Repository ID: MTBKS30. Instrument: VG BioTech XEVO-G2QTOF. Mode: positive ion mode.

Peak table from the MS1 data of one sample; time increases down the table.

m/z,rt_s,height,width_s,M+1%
171.149,303,2.7e2,2,-
195.141,303,1.6e2,1,-
370.661,303,1.4e2,2,-
141.955,303,1.4e2,2,-
795.372,303,1.3e2,1,-
186.955,303,2.9e2,3,-
435.251,303,1.7e2,1,-
95.083,303,1.5e2,1,-
130.047,303,1.4e2,1,-
143.039,303,1.1e2,2,-
171.995,304,1.6e2,2,-
225.143,304,1.2e2,2,-
794.342,304,3.2e2,3,34
739.337,304,2.0e2,4,-
163.037,304,1.3e2,4,-
794.359,304,3.1e2,3,-
182.980,304,1.3e2,2,-
592.287,304,1.2e2,1,-
202.950,304,1.9e2,2,-
535.242,304,1.7e2,1,-
147.930,304,1.3e2,2,-
740.350,304,2.1e2,2,-
195.138,304,1.8e2,2,-
381.130,304,1.8e2,2,42
125.096,304,1.3e2,2,-
739.359,305,1.7e2,2,-
171.145,305,1.4e2,1,-
407.252,305,1.2e2,2,-
381.139,305,1.6e2,4,-
569.244,305,1.4e2,2,-
154.990,306,1.5e2,5,-
111.983,306,1.2e2,3,-
308.093,306,1.3e2,4,-
527.188,306,1.2e2,4,-
111.518,306,1.3e2,1,-
607.144,306,1.1e2,4,-
549.212,306,1.5e2,1,-
139.112,306,1.4e2,2,-
130.007,306,1.3e2,2,-
153.126,306,1.9e2,2,-
365.144,306,1.3e2,1,-
199.986,306,1.1e2,1,-
509.179,306,1.1e2,1,-
89.506,307,1.4e2,4,-
237.125,307,2.8e2,1,-
237.129,307,2.3e2,1,-
155.102,307,1.9e2,3,-
90.506,307,1.5e2,4,-
567.232,307,1.5e2,1,-
155.109,307,1.6e2,1,-
423.285,308,1.8e2,4,-
158.003,308,1.7e2,3,-
142.125,308,1.5e2,1,-
709.259,308,1.3e2,1,-
102.034,308,2.6e2,3,-
139.989,308,1.4e2,2,-
181.124,308,1.2e2,3,-
147.931,308,1.2e2,4,-
441.301,309,2.9e2,2,-
171.149,309,2.4e2,3,-
169.973,309,2.9e2,4,-
765.337,309,1.6e2,1,-
171.990,310,2.8e2,2,-
184.982,310,1.5e2,4,-
182.984,310,1.4e2,6,-
457.292,310,1.3e2,2,-
186.956,310,2.4e2,6,-
677.279,310,1.9e2,3,-
155.106,310,1.8e2,3,-
125.095,310,1.5e2,2,-
373.173,310,1.4e2,1,-
184.987,310,2.3e2,4,-
195.136,310,1.8e2,1,-
163.040,310,1.6e2,2,-
590.287,311,2.6e2,1,-
373.166,311,1.7e2,1,-
765.349,311,1.7e2,1,-
572.284,311,1.3e2,2,-
171.995,311,1.2e2,1,-
572.260,311,2.6e2,1,-
157.159,311,2.4e2,1,-
171.987,311,1.6e2,1,-
267.177,311,1.6e2,1,-
169.123,312,1.3e2,1,-
184.983,312,1.9e2,4,-
153.126,312,1.5e2,1,-
130.050,312,1.4e2,6,-
225.144,312,1.4e2,2,-
171.149,312,1.8e2,1,-
409.270,312,1.4e2,1,-
536.240,312,2.3e2,2,-
155.106,312,1.8e2,1,-
199.988,313,1.8e2,4,-
171.993,313,1.5e2,2,-
437.267,313,1.7e2,2,-
463.185,314,2.1e2,4,-
487.268,314,2.1e2,4,-
125.097,315,3.0e2,7,-
585.244,315,1.1e2,4,-
585.227,316,2.0e2,4,-
